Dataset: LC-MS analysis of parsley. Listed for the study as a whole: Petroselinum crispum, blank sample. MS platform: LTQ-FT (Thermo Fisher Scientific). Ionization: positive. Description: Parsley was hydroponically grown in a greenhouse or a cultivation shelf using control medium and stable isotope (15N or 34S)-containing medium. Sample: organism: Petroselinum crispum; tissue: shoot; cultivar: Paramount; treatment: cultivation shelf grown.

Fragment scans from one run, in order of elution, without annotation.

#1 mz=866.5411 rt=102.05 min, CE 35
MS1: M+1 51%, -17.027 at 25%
- strong (>10%): 849.540 / 848.589 / 575.757 / 821.607 / 685.338 / 755.429 / 807.819 / 764.496 / 556.634 / 831.207 / 468.864 / 779.408 / 686.780 / 551.357 / 737.566 / 809.763 / 555.526 / 683.694

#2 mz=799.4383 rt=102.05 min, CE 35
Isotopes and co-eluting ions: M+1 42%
- strong (>10%): 507.279 / 781.552 / 549.315 / 521.343 / 782.645 / 519.477 / 508.329 / 550.269 / 331.269 / 567.461 / 520.424
- weak (<10%): 522.278 / 503.352 / 595.368 / 743.604 / 772.474 / 702.688 / 621.379

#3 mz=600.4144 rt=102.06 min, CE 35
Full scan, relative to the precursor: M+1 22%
- strong (>10%): 582.455 / 583.447 / 508.401 / 520.286 / 221.087 / 564.487 / 255.212 / 507.380
- weak (<10%): 299.240 / 233.141 / 392.232 / 365.362 / 237.232 / 270.184 / 415.406 / 502.338 / 203.046 / 490.500

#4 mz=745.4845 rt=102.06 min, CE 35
- strong (>10%): 583.626 / 727.378 / 691.830
- weak (<10%): 709.625 / 581.526

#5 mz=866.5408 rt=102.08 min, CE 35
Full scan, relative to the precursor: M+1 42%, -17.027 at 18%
- strong (>10%): 849.280 / 821.699 / 809.724 / 555.315 / 779.845 / 685.430 / 797.513 / 541.349 / 462.721 / 711.522 / 695.664 / 680.964 / 535.507 / 839.672
- weak (<10%): 570.286 / 783.561 / 733.360 / 299.168

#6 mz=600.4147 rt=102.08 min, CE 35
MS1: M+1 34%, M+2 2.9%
- strong (>10%): 582.443 / 583.446 / 520.518 / 508.434 / 221.208 / 352.315 / 564.439 / 571.405 / 509.471 / 365.317 / 237.273 / 299.303 / 565.446 / 223.242 / 209.171 / 233.196 / 490.476
- weak (<10%): 255.171

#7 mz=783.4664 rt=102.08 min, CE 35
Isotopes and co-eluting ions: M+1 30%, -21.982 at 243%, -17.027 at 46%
- strong (>10%): 491.350 / 533.438
- weak (<10%): 315.299

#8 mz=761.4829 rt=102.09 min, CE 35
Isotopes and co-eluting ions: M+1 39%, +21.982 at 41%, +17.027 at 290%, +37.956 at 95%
- strong (>10%): 744.226 / 431.462 / 705.488 / 458.341 / 628.524 / 744.888 / 706.449 / 382.034 / 434.789 / 390.670 / 409.990 / 659.748 / 467.686 / 507.267 / 746.692 / 393.476 / 562.363 / 523.814

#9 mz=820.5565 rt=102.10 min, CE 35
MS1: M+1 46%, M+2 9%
- strong (>10%): 802.413 / 801.675 / 567.667 / 775.672 / 431.747 / 733.513 / 760.144 / 732.482 / 563.922 / 649.663 / 759.361 / 449.093 / 747.018 / 788.496 / 792.181 / 507.542 / 773.794 / 549.657

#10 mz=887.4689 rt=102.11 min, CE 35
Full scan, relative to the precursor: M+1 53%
- strong (>10%): 723.481 / 868.708 / 594.540 / 593.513 / 559.334 / 869.580 / 534.459 / 533.494
- weak (<10%): 787.552 / 851.805 / 841.698 / 760.314 / 752.505 / 753.473 / 756.072 / 550.268 / 837.076 / 801.627

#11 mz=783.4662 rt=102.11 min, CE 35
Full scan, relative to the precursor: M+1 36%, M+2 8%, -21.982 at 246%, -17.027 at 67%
- strong (>10%): 491.346 / 533.438
- weak (<10%): 315.270

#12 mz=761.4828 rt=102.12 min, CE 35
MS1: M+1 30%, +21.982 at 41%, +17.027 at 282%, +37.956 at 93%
- strong (>10%): 744.338 / 745.745 / 611.833 / 467.818 / 703.615 / 363.650 / 675.697 / 635.804 / 507.411 / 716.372 / 621.409 / 531.833 / 450.257 / 596.685 / 717.777 / 488.297 / 681.469 / 606.539

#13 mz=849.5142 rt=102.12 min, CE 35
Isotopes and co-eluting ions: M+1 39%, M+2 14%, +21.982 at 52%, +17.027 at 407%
- strong (>10%): 635.315 / 831.512 / 830.668 / 804.710 / 662.878 / 598.383
- weak (<10%): 503.329 / 600.938 / 426.484 / 746.678 / 509.713 / 327.266 / 353.304 / 617.452 / 645.444 / 653.526 / 451.365 / 629.242

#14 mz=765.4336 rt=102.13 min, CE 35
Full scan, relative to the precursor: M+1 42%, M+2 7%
- strong (>10%): 601.467 / 602.565 / 748.620 / 720.791 / 569.570 / 431.293 / 496.563 / 751.332 / 305.169 / 457.450 / 749.693 / 468.201 / 414.363 / 516.233 / 277.093 / 593.823 / 570.461 / 521.330

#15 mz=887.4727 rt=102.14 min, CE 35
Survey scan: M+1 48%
- strong (>10%): 723.622 / 868.629 / 594.388 / 593.372 / 869.765 / 534.535 / 533.060
- weak (<10%): 734.769 / 722.941 / 571.189 / 773.508 / 854.748 / 715.683 / 595.586 / 559.556 / 542.092 / 576.198

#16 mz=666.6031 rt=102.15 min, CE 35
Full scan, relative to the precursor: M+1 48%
- strong (>10%): 649.731 / 609.359 / 639.536 / 607.089 / 648.779 / 650.440 / 625.566 / 635.579 / 442.212 / 579.177 / 533.927
- weak (<10%): 582.487 / 595.583 / 443.198 / 515.552 / 611.739 / 580.754 / 453.683

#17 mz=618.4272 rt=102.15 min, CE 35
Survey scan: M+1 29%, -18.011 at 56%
- strong (>10%): 601.504 / 561.385 / 353.429 / 602.461 / 604.637 / 352.191 / 431.299 / 562.383 / 363.276
- weak (<10%): 593.344 / 583.596 / 389.418 / 519.219 / 539.535 / 225.179 / 392.450 / 501.611 / 586.603

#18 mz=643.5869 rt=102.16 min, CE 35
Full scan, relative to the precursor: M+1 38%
- strong (>10%): 625.420 / 624.528 / 585.599 / 607.606 / 583.486 / 614.650 / 611.399 / 372.757 / 525.681 / 599.761 / 327.371 / 331.096 / 555.352 / 597.212 / 414.748 / 390.949 / 563.083 / 387.273

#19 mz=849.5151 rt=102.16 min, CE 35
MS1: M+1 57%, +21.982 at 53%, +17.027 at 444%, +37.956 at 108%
- strong (>10%): 635.317 / 830.673 / 591.466 / 831.416
- weak (<10%): 573.110 / 499.054 / 369.242 / 352.978 / 485.267 / 327.358 / 555.584 / 664.756 / 728.491 / 629.281 / 309.216 / 567.589 / 519.322 / 441.194

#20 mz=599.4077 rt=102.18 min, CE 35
- strong (>10%): 581.496 / 507.401 / 221.135 / 563.470 / 580.648 / 299.277 / 377.242 / 419.381 / 543.550 / 431.433 / 233.157
- weak (<10%): 223.144 / 441.344 / 209.189 / 425.321 / 325.390 / 387.231 / 275.184

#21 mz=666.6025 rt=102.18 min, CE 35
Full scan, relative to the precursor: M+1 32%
- strong (>10%): 638.450 / 608.413 / 606.445 / 607.686 / 648.559 / 609.303 / 649.699 / 578.315 / 548.386 / 639.539 / 510.046
- weak (<10%): 605.791 / 610.503 / 590.276 / 551.929 / 652.136 / 297.106 / 522.227

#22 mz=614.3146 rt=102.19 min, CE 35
- strong (>10%): 595.535 / 555.428 / 596.628 / 369.414 / 585.723 / 525.344 / 577.537
- weak (<10%): 409.501 / 351.067 / 597.807 / 604.430 / 211.152 / 457.424 / 539.529 / 567.554 / 543.238 / 261.311 / 556.556

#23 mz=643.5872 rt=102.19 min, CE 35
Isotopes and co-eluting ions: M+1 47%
- strong (>10%): 625.671 / 624.730 / 583.398 / 611.277 / 517.362 / 409.690 / 607.436 / 626.860 / 585.690 / 509.669 / 527.263 / 375.217 / 397.307 / 344.363 / 389.099
- weak (<10%): 399.319 / 599.594 / 249.173

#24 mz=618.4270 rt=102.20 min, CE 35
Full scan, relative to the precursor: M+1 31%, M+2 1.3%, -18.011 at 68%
- strong (>10%): 601.433 / 561.321 / 353.333 / 602.500 / 352.325 / 527.384 / 389.383 / 593.302 / 604.575 / 390.318 / 365.407 / 307.267 / 583.564 / 221.185 / 310.171
- weak (<10%): 392.319 / 222.071 / 378.439

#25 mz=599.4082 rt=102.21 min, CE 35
- strong (>10%): 581.482 / 507.478 / 580.485 / 221.157 / 391.323 / 419.476 / 563.438 / 299.129 / 377.368
- weak (<10%): 431.296 / 251.253 / 541.517 / 365.425 / 543.449 / 417.366 / 525.590 / 301.299 / 203.223

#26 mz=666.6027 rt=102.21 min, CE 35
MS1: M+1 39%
- strong (>10%): 638.403 / 608.505 / 648.492 / 606.402 / 649.651 / 610.202 / 607.730 / 622.378 / 336.356 / 578.046 / 623.607 / 580.411
- weak (<10%): 554.393 / 639.379 / 538.849 / 498.330 / 236.038 / 487.567

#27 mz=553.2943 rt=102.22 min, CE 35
- strong (>10%): 277.276 / 319.134
- weak (<10%): 161.091 / 159.002 / 235.135 / 401.218 / 243.038 / 365.334 / 393.315 / 535.401 / 377.277

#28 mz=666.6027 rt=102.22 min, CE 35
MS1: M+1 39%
- strong (>10%): 649.286 / 650.027 / 607.263 / 337.156 / 639.520 / 625.507 / 421.414 / 609.568 / 623.551 / 577.274 / 611.790 / 488.461 / 407.306 / 608.796 / 553.697 / 193.249
- weak (<10%): 299.346 / 596.575

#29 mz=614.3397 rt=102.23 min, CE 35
- strong (>10%): 595.568 / 596.615 / 307.362 / 463.500 / 570.511 / 283.208 / 555.550 / 569.617 / 581.578 / 567.362 / 597.508 / 213.148 / 497.576 / 363.290 / 567.992 / 443.387
- weak (<10%): 583.730 / 511.610

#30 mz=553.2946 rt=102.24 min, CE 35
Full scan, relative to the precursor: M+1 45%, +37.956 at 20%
- strong (>10%): 277.204 / 319.164
- weak (<10%): 159.068 / 161.070 / 243.095 / 235.164 / 377.252

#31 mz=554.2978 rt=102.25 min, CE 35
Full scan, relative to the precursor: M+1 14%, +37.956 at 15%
- strong (>10%): 277.204 / 319.089 / 278.218 / 159.062
- weak (<10%): 161.116 / 377.327 / 320.202 / 535.362 / 243.006 / 536.351

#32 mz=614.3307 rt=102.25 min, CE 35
- strong (>10%): 595.565 / 596.613 / 521.534 / 307.301 / 539.622 / 582.422 / 585.444 / 365.662 / 567.488 / 583.323
- weak (<10%): 481.335 / 271.248 / 581.423 / 569.608 / 469.705 / 554.629 / 259.101 / 493.542

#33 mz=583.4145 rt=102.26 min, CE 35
- strong (>10%): 565.480 / 491.516 / 473.512 / 509.485 / 547.387
- weak (<10%): 275.312 / 564.448 / 231.055 / 335.381 / 353.065 / 233.165 / 305.207 / 449.363 / 213.127 / 276.319 / 499.534 / 337.266 / 401.359

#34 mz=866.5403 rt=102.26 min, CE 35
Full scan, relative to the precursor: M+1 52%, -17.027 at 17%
- strong (>10%): 850.082 / 686.300 / 685.585 / 522.365 / 733.617
- weak (<10%): 504.375 / 521.257 / 503.341 / 486.533 / 557.640 / 667.954

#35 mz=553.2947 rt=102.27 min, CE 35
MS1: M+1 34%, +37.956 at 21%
- strong (>10%): 277.183 / 319.125 / 278.227 / 159.013
- weak (<10%): 320.231 / 161.162 / 243.133 / 377.312 / 535.400 / 536.548 / 235.234

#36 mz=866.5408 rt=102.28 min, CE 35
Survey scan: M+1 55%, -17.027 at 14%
- strong (>10%): 850.240 / 686.358 / 685.722 / 849.572 / 831.836 / 521.447 / 684.845 / 733.580 / 504.371
- weak (<10%): 668.341 / 522.331 / 650.264 / 832.621

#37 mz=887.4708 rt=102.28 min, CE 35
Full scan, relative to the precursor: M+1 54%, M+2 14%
- strong (>10%): 723.443 / 724.481 / 869.738
- weak (<10%): 559.344 / 594.356 / 870.606 / 534.451 / 595.411 / 813.624

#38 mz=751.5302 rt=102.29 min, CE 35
- strong (>10%): 691.407 / 692.527 / 593.465 / 719.411 / 575.482
- weak (<10%): 720.407 / 594.458 / 515.388 / 733.459 / 547.353

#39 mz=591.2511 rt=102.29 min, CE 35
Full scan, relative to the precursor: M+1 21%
- strong (>10%): 531.300 / 530.344 / 573.438 / 572.469 / 532.465 / 563.181 / 558.469 / 457.317 / 547.313 / 506.553 / 545.402 / 367.127 / 301.189
- weak (<10%): 534.377 / 559.290 / 277.275 / 555.268 / 460.366

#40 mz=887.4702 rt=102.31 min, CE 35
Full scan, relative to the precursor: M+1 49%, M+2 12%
- strong (>10%): 723.521 / 724.597 / 869.703
- weak (<10%): 594.758 / 559.496 / 870.769 / 595.515

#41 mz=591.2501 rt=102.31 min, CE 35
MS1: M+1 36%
- strong (>10%): 572.720 / 573.568 / 301.129 / 327.204 / 531.398 / 555.564 / 530.320 / 527.473 / 532.404 / 457.276 / 545.305 / 519.481
- weak (<10%): 328.255 / 455.300 / 427.255 / 563.442 / 297.076 / 533.624

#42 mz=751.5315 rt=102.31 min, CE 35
- strong (>10%): 691.395 / 692.423 / 719.372 / 593.420
- weak (<10%): 720.440 / 594.544 / 515.361 / 575.410 / 733.635 / 473.350 / 547.297 / 576.421

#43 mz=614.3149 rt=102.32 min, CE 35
- strong (>10%): 595.521 / 596.618 / 554.893 / 567.728 / 557.301 / 463.397 / 307.335 / 539.575
- weak (<10%): 577.599 / 261.212 / 469.882 / 404.448 / 331.343 / 324.914 / 521.048 / 501.561 / 283.292 / 555.672

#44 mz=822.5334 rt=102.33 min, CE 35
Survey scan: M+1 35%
- strong (>10%): 803.795 / 549.552 / 495.586 / 496.486 / 715.804 / 623.364 / 561.705 / 635.203 / 763.551 / 786.427 / 648.959 / 691.851 / 724.329 / 804.913 / 776.617 / 403.347 / 595.588 / 693.764

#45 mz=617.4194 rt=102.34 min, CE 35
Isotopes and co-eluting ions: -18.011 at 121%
- strong (>10%): 599.557 / 525.453 / 598.561 / 524.409 / 221.164 / 581.476 / 559.435 / 327.294
- weak (<10%): 425.319 / 225.112 / 580.700 / 208.967 / 286.206 / 261.226 / 207.153 / 331.219 / 387.186 / 263.248

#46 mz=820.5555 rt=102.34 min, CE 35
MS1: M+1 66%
- strong (>10%): 495.438 / 549.383 / 803.754 / 777.709 / 804.782 / 761.870 / 605.644 / 496.388 / 715.734 / 732.671 / 760.552 / 711.227 / 763.437 / 794.804 / 695.439 / 557.453 / 791.320 / 759.946

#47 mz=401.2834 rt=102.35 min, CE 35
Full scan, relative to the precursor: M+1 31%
- strong (>10%): 317.184 / 187.111 / 383.385 / 145.129 / 150.925 / 221.170 / 343.381 / 265.188 / 132.977 / 173.091 / 209.161 / 278.344 / 277.165 / 345.316 / 279.271 / 197.247 / 215.192
- weak (<10%): 201.125

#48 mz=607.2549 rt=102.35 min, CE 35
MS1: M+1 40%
- strong (>10%): 547.374 / 579.385 / 580.371 / 519.357 / 548.365
- weak (<10%): 589.405

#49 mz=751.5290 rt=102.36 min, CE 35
- strong (>10%): 692.444 / 720.426 / 594.523 / 693.461 / 576.329 / 734.719 / 721.311 / 593.326
- weak (<10%): 691.465 / 548.466 / 516.475 / 733.750

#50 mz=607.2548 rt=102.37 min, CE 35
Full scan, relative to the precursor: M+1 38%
- strong (>10%): 547.368 / 579.398 / 519.415 / 580.418 / 548.379
- weak (<10%): 589.410

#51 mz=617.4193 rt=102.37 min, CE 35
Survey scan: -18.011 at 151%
- strong (>10%): 525.440 / 599.548 / 598.663 / 221.088 / 581.468 / 524.514
- weak (<10%): 327.214 / 225.208 / 233.188 / 299.343 / 507.466 / 223.210 / 559.550 / 511.443 / 377.445 / 557.824 / 431.445 / 563.533

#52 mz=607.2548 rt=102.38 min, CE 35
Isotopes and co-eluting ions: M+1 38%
- strong (>10%): 547.373 / 579.393 / 548.357 / 580.402 / 519.374
- weak (<10%): 589.325 / 520.393 / 487.370

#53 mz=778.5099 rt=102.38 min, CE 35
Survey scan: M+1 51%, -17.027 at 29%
- strong (>10%): 444.684 / 706.630 / 303.371 / 542.072 / 749.416 / 654.591 / 441.494 / 735.891 / 719.797 / 502.456 / 524.915 / 694.954 / 592.543 / 761.587 / 615.874 / 367.054 / 736.650 / 613.540

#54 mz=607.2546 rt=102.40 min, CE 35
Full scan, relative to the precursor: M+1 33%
- strong (>10%): 547.347 / 579.378 / 548.376 / 580.426 / 519.371
- weak (<10%): 589.390 / 520.404 / 487.325 / 529.292

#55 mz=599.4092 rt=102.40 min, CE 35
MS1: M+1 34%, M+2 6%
- strong (>10%): 581.467 / 582.481 / 507.421 / 221.057 / 508.461 / 520.398 / 352.399 / 563.498 / 237.197 / 207.115 / 365.363 / 391.409 / 209.159 / 431.379 / 247.246 / 313.335 / 377.353 / 564.476

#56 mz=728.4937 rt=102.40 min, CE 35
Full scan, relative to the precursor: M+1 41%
- strong (>10%): 682.639 / 710.697 / 711.520 / 299.231 / 718.510 / 430.339 / 668.571 / 415.728 / 387.248 / 429.453 / 681.586 / 690.391 / 708.894 / 610.461 / 666.462 / 433.439 / 528.498 / 462.538

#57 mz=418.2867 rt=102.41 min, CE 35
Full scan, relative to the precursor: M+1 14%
- strong (>10%): 400.305 / 362.189 / 375.408 / 265.198 / 209.161 / 357.285 / 385.342 / 223.195 / 207.090 / 221.124 / 235.157 / 157.148 / 277.175 / 187.197 / 195.048 / 237.166 / 403.273 / 253.221

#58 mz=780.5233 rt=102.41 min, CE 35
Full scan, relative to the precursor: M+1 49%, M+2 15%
- strong (>10%): 761.938 / 527.337 / 541.624 / 762.583 / 562.452 / 512.708 / 708.823 / 735.530 / 692.297 / 681.660 / 721.486 / 637.871 / 549.441 / 609.131 / 331.676 / 261.083 / 720.580 / 613.362

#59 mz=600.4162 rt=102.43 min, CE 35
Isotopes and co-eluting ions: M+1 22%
- strong (>10%): 581.504 / 507.364 / 582.481 / 221.192 / 508.414 / 520.496 / 365.284 / 352.287 / 391.292 / 232.973 / 325.233 / 564.463 / 203.022 / 261.232 / 299.301 / 419.303 / 377.405 / 223.124

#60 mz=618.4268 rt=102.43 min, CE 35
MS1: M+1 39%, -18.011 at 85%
- strong (>10%): 525.432 / 599.398 / 600.433 / 526.483 / 352.318 / 221.127 / 538.554 / 581.477
- weak (<10%): 582.542 / 233.121 / 537.895 / 391.324 / 299.308 / 325.342 / 225.111 / 472.328 / 364.289 / 431.356
